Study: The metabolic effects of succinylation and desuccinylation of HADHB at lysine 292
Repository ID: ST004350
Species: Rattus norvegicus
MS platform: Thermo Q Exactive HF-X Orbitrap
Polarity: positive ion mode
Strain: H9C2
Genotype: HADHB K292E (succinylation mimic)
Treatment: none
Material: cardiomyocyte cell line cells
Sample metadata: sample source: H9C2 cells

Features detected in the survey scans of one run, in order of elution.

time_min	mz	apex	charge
5.20	381.2542	1.1e6	-
5.20	752.5592	8.9e5	-
5.20	115.9646	8.5e5	-
5.21	174.0919	1.5e6	-
5.21	592.2199	1.3e6	-
5.22	83.0651	2.5e6	-
5.22	235.1310	2.1e6	-
5.23	452.1896	4.8e6	1
5.23	139.0755	1.0e6	-
5.25	195.1379	8.2e6	1
5.25	179.0635	6.1e6	-
5.25	216.1598	3.0e6	-
5.25	230.1752	1.8e6	-
5.25	648.2086	1.1e6	-
5.26	560.2447	7.4e6	1
5.26	213.1488	1.5e6	-
5.26	248.0594	1.0e6	-
5.27	195.0648	2.7e6	-
5.27	180.1385	2.0e6	-
5.27	338.1424	1.6e6	-
5.27	294.1740	1.3e6	-
5.27	136.9403	1.1e6	-
5.27	750.5354	9.2e5	-
5.28	479.1893	2.0e6	3
5.28	718.2842	1.4e6	2
5.30	219.1015	3.7e6	-
5.30	232.1902	3.0e6	-
5.30	611.1830	1.2e6	-
5.30	289.0477	1.1e6	-
5.30	118.0473	9.5e5	-
5.31	340.1949	4.0e6	1
5.31	180.1020	2.0e6	-
5.31	734.5620	1.7e6	1
5.31	277.1272	1.7e6	-
5.31	151.0755	1.4e6	-
5.32	137.1323	2.8e6	-
5.32	307.2468	2.5e6	-
5.32	329.2307	2.0e6	-
5.32	299.1098	1.4e6	-
5.32	494.1996	1.1e6	-
5.33	222.0553	1.7e6	-
5.33	324.2740	1.3e6	-
5.35	302.3062	2.8e6	-
5.35	425.2786	1.8e6	-
5.35	261.2064	1.8e6	-
5.35	147.0806	1.6e6	-
5.35	251.1643	1.3e6	-
5.35	200.2013	9.5e5	-
5.35	707.5355	8.3e5	-
5.36	214.1806	4.9e6	1
5.36	656.7788	1.9e6	-
5.36	222.1122	1.8e6	-
5.36	269.1575	1.0e6	-
5.36	167.1433	9.4e5	-
5.36	197.1535	9.4e5	-
5.36	277.1784	8.1e5	-
5.37	213.1430	4.4e6	2
5.37	284.9592	1.9e6	-
5.37	286.9588	1.8e6	-
5.37	289.2374	1.7e6	-
5.37	241.1428	8.4e5	-
5.38	261.1120	1.0e7	1
5.38	306.1703	4.8e6	-
5.38	368.3000	4.4e6	1
5.38	275.1273	4.1e6	-
5.38	233.1177	3.1e6	-
5.38	490.2592	2.7e6	1
5.38	293.1384	2.7e6	-
5.38	310.1639	2.6e6	-
5.38	247.1332	2.0e6	-
5.38	243.1017	1.8e6	-
5.38	315.1192	1.4e6	-
5.38	328.1760	1.2e6	-
5.40	267.1592	2.7e6	-
5.40	396.1471	1.4e6	-
5.40	243.2072	1.1e6	-
5.40	217.1801	8.8e5	-
5.41	301.0102	2.1e6	-
5.41	83.0550	9.7e5	-
5.42	80.0500	9.8e6	-
5.42	145.0648	6.1e6	-
5.42	135.0808	4.6e6	-
5.42	133.0651	4.3e6	-
5.42	105.0703	3.3e6	-
5.42	327.2143	1.9e6	-
5.42	610.1861	1.8e6	-
5.42	348.3119	1.1e6	-
5.42	442.3370	9.7e5	-
5.42	120.1020	9.1e5	-
5.42	115.9646	8.2e5	-
5.43	177.1269	4.1e6	-
5.43	258.2215	3.6e6	-
5.43	268.1534	3.6e6	-
5.43	219.1013	3.3e6	-
5.43	276.2328	3.0e6	1
5.43	342.1740	1.6e6	-
5.43	149.1324	1.3e6	-
5.45	333.2634	3.2e6	-
5.45	735.5750	1.2e6	-
5.46	786.6002	2.5e6	-
5.47	359.2876	7.6e6	1
5.47	395.3090	2.7e6	-
5.47	445.1862	1.4e6	-
5.47	511.2987	1.2e6	-
5.47	281.1389	1.0e6	-
5.47	113.0964	8.8e5	-
5.48	224.0921	1.8e6	-
5.48	83.0661	1.6e6	-
5.48	230.1357	1.4e6	-
5.50	168.1385	8.0e6	-
5.50	592.2205	3.3e6	1
5.50	261.2054	2.4e6	-
5.50	368.2643	9.2e5	-
5.51	300.2906	2.5e6	-
5.51	361.1782	1.5e6	-
5.51	265.1433	8.9e5	-
5.52	205.1590	9.7e5	-
5.52	265.1785	9.5e5	-
5.53	412.3254	3.6e6	1
5.53	258.2064	1.4e6	-
5.53	431.2054	1.4e6	-
5.53	240.1965	1.3e6	-
5.53	759.8365	1.0e6	-
5.55	322.2581	8.7e6	1
5.55	305.2326	6.3e6	1
5.55	327.2147	3.2e6	-
5.55	275.1273	3.2e6	-
5.55	307.2473	2.0e6	-
5.55	217.1220	1.2e6	-
5.55	456.3157	1.2e6	-
5.55	191.1642	9.3e5	-
5.55	136.1123	9.0e5	-
5.55	225.1848	8.7e5	-
5.55	81.0535	8.3e5	-
5.56	310.2168	5.6e6	-
5.56	263.1280	3.6e6	-
5.56	245.1167	3.5e6	-
5.56	311.2206	3.5e6	-
5.56	190.0497	2.7e6	-
5.56	338.1427	1.9e6	-
5.56	718.2838	1.9e6	2
5.56	456.3523	1.5e6	-
5.56	283.1887	1.3e6	-
5.56	789.6221	1.2e6	-
5.56	274.0919	1.1e6	-
5.56	361.2737	1.1e6	-
5.56	185.1540	9.4e5	-
5.57	292.2070	2.7e6	-
5.57	223.0962	2.2e6	-
5.57	479.5222	1.8e6	3
5.57	612.1816	9.4e5	-
5.58	167.1065	2.8e6	-
5.58	604.3237	2.0e6	-
5.58	762.5871	1.9e6	-
5.58	293.2098	1.6e6	-
5.58	225.1487	1.4e6	-
5.58	322.0783	1.4e6	-
5.58	104.0306	1.1e6	-
5.58	151.0619	1.1e6	-
5.58	121.0285	1.0e6	-
5.58	101.0715	1.0e6	-
5.58	730.5378	9.6e5	-
5.58	151.0054	9.6e5	-
5.60	94.0457	9.6e6	-
5.60	166.1230	6.7e6	-
5.60	152.1068	6.5e6	-
5.60	429.1890	3.8e6	-
5.60	102.5359	3.3e6	-
5.60	786.4534	3.0e6	-
5.60	373.2551	2.0e6	-
5.60	299.0603	1.8e6	-
5.60	707.5443	1.7e6	-
5.60	296.2569	1.5e6	-
5.60	500.3423	1.1e6	-
5.60	215.9828	1.1e6	-
5.61	349.2575	8.2e6	1
5.61	222.1701	6.3e6	-
5.61	371.2394	3.3e6	-
5.61	786.4417	3.0e6	1
5.61	750.5359	2.5e6	-
5.61	229.1329	2.2e6	-
5.61	129.0701	1.9e6	-
5.61	297.1331	1.8e6	-
5.61	396.3317	9.8e5	-
5.61	273.0931	9.1e5	-
5.62	227.1259	7.2e6	1
5.62	479.1887	3.4e6	-
5.62	233.1045	3.4e6	-
5.62	235.1910	2.5e6	-
5.62	132.0355	2.5e6	-
5.62	252.2171	1.8e6	-
5.62	257.2668	1.6e6	-
5.62	211.1229	1.5e6	-
5.62	121.0235	1.2e6	-
5.62	111.5413	1.2e6	-
5.62	97.0401	8.5e5	-
5.63	340.2823	6.7e6	1
5.63	274.2475	4.8e6	-
5.63	79.5762	3.0e6	-
5.63	181.0149	2.5e6	-
5.63	179.1433	2.2e6	-
5.63	393.2855	2.1e6	-
5.63	284.9726	1.2e6	-
5.63	118.0471	1.0e6	-
5.63	243.1006	9.0e5	-
5.65	410.3105	7.6e6	1
5.65	79.5732	4.7e6	-
5.65	217.1440	3.9e6	-
5.65	656.7712	2.8e6	2
5.65	223.1700	1.7e6	-
5.65	79.8245	1.0e6	-
5.65	102.1281	1.0e6	-
5.65	79.8268	9.5e5	-
5.66	156.9905	8.2e6	-
5.66	256.2637	6.8e6	-
5.66	111.5228	6.3e6	-
5.66	139.9878	5.7e6	-
5.66	285.2889	4.3e6	-
5.66	158.9865	3.5e6	-
5.66	221.1540	3.3e6	-
5.66	198.0170	1.4e6	-
5.66	196.0171	1.4e6	-
5.66	701.5631	1.3e6	-
5.66	363.3020	1.1e6	-
5.66	548.2951	1.1e6	-
5.66	338.3419	1.1e6	-
5.66	522.2287	9.6e5	-
5.66	118.0914	9.1e5	-
5.67	109.5217	3.6e6	-
5.67	367.2892	2.9e6	-
5.67	428.3355	2.7e6	-
5.67	120.0256	2.7e6	-
5.67	590.1986	2.1e6	-
5.67	111.5191	1.8e6	-
5.67	454.3372	1.8e6	-
5.67	181.1589	1.4e6	-
5.67	90.5798	1.3e6	-
5.67	748.5199	1.2e6	-
5.67	106.0655	9.9e5	-
5.67	726.5375	9.6e5	-
5.67	146.9802	8.9e5	-
5.67	106.0502	8.1e5	-
5.68	199.0014	1.0e7	-
5.68	384.3094	7.6e6	-
5.68	90.5074	4.9e6	-
5.68	334.2941	4.5e6	-
5.68	199.1690	3.4e6	-
5.68	205.1590	1.5e6	-
5.68	718.5315	1.1e6	-
5.68	419.3163	9.9e5	-
5.68	113.0964	8.7e5	-
5.70	200.9962	4.2e6	-
5.70	307.2469	2.7e6	-
5.70	329.2314	2.3e6	-
5.70	279.2166	2.2e6	-
5.70	735.5771	2.0e6	-
5.70	291.2171	1.6e6	-
5.70	99.5126	1.5e6	-
5.70	313.2004	1.0e6	-
5.70	129.0910	9.1e5	-
5.71	343.2955	6.8e6	-
5.71	240.2325	4.4e6	-
5.71	299.0618	3.6e6	-
5.71	112.5199	3.2e6	-
5.71	234.1491	1.1e6	-
5.71	90.5828	1.0e6	-
5.71	503.2988	9.7e5	-
5.71	197.1536	9.5e5	-
5.71	732.6195	9.3e5	-
5.71	171.0764	9.1e5	-
5.71	664.9873	8.8e5	-
5.72	113.0170	4.6e6	-
5.72	322.0781	4.1e6	-
5.72	447.2012	2.4e6	-
5.72	297.1339	2.3e6	-
5.72	202.1805	1.7e6	-
5.72	966.3842	1.4e6	-
5.72	281.0513	1.3e6	-
5.72	759.8365	1.3e6	-
5.72	300.0625	1.3e6	-
5.72	522.3568	1.2e6	-
5.72	183.0102	1.1e6	-
5.72	207.0176	1.1e6	-
5.72	224.6913	1.0e6	-
5.72	80.9483	1.0e6	-
5.72	102.0384	9.2e5	-
5.73	84.0643	9.5e6	-
5.73	322.2580	7.5e6	1
5.73	450.3781	7.1e6	1
5.73	293.1376	4.6e6	-
5.73	114.0169	2.3e6	-
5.73	186.2215	1.9e6	-
5.73	701.5531	1.8e6	-
5.73	149.1325	1.1e6	-
5.73	527.3197	8.7e5	-
5.73	177.1273	8.7e5	-
5.75	351.2735	3.8e6	-
5.75	333.2638	2.9e6	-
5.75	494.4059	2.6e6	-
5.75	327.2142	2.4e6	-
5.75	748.5308	1.4e6	-
5.75	624.3939	1.1e6	-
5.75	95.0689	8.5e5	-
5.76	412.3257	3.1e6	-
5.76	81.0704	2.3e6	-
5.76	744.5566	1.7e6	-
5.76	99.0446	1.0e6	-
5.76	195.1013	9.4e5	-
5.76	191.1066	8.4e5	-
5.76	538.4310	8.2e5	-
5.77	211.1695	1.0e7	1
5.77	229.1795	9.3e6	1
5.77	95.0862	9.1e6	-
5.77	193.1587	7.1e6	1
5.77	109.1015	5.8e6	-
5.77	175.1483	5.8e6	1
5.77	272.2575	4.8e6	-
5.77	183.1741	2.0e6	-
5.77	165.1641	1.5e6	-
5.77	244.1904	1.0e6	-
5.77	111.0441	9.2e5	-
5.77	456.3523	8.8e5	-
5.78	181.1222	9.2e6	1
5.78	122.5472	9.1e6	-
5.78	199.1326	5.2e6	-
5.78	279.0939	1.9e6	-
5.78	133.5303	1.7e6	-
5.78	146.0187	1.3e6	-
5.78	125.0600	1.1e6	-
5.78	283.0997	1.1e6	-
5.78	204.1016	1.0e6	-
5.78	163.1120	9.2e5	-
5.78	180.0443	8.4e5	-
5.80	500.3783	1.2e6	-
5.80	136.1123	9.7e5	-
5.80	203.1798	9.2e5	-
5.80	548.2950	9.0e5	-
5.81	411.3151	1.4e6	-
5.81	498.2824	9.8e5	-
5.81	169.1224	8.5e5	-
5.82	288.2529	2.3e6	-
5.82	133.0327	1.4e6	-
5.82	94.5463	1.3e6	-
5.82	309.2052	9.5e5	-
5.82	215.9827	8.3e5	-
5.83	260.1680	9.5e6	1
5.83	83.0663	1.7e6	-
5.83	96.9223	1.2e6	-
5.83	112.8959	1.2e6	-
5.83	101.0714	1.1e6	-
5.83	295.1897	1.0e6	-
5.85	132.5314	8.6e6	-
5.85	177.0908	2.8e6	-
5.85	347.1469	1.8e6	-
5.85	247.1331	1.7e6	-
5.85	370.2236	1.3e6	-
5.85	338.3418	9.9e5	-
5.86	368.2544	2.6e6	-
5.86	254.2480	1.9e6	-
5.86	83.0667	1.7e6	-
5.86	747.5732	1.6e6	-
5.86	400.7645	1.4e6	-
5.86	131.1178	1.2e6	-
5.87	168.1386	4.4e6	-
5.87	718.5315	1.7e6	-
5.87	445.1857	9.3e5	-
5.87	219.1380	9.1e5	-
5.89	278.1750	6.6e6	1
5.89	272.2214	5.3e6	-
5.89	266.0877	5.0e6	-
5.89	254.2107	4.3e6	-
5.89	249.0596	4.3e6	-
5.89	269.2111	4.0e6	1
5.89	252.0173	3.9e6	-
5.89	226.0426	3.1e6	-
5.89	250.0552	2.8e6	-
5.89	251.0378	2.6e6	-
5.89	241.0742	2.5e6	-
5.89	266.0690	2.3e6	-
5.89	181.0406	1.9e6	-
5.89	744.5468	1.9e6	1
5.89	268.9979	1.8e6	-
5.89	251.2009	1.8e6	-
5.89	702.5515	1.6e6	-
5.89	809.5843	1.5e6	-
5.89	536.1648	1.3e6	-
5.89	122.0603	1.1e6	-
5.89	289.1586	1.0e6	-
5.89	136.9403	1.0e6	-
5.89	361.2737	9.0e5	-
5.89	126.0552	8.9e5	-
5.89	260.1321	8.4e5	-
5.90	265.0907	7.8e6	-
5.90	322.2581	5.4e6	1
5.90	207.0321	4.9e6	-
5.90	327.2145	4.6e6	-
5.90	226.0607	4.3e6	-
5.90	751.5510	2.6e6	-
5.90	324.2298	2.1e6	-
5.90	227.0397	1.9e6	-
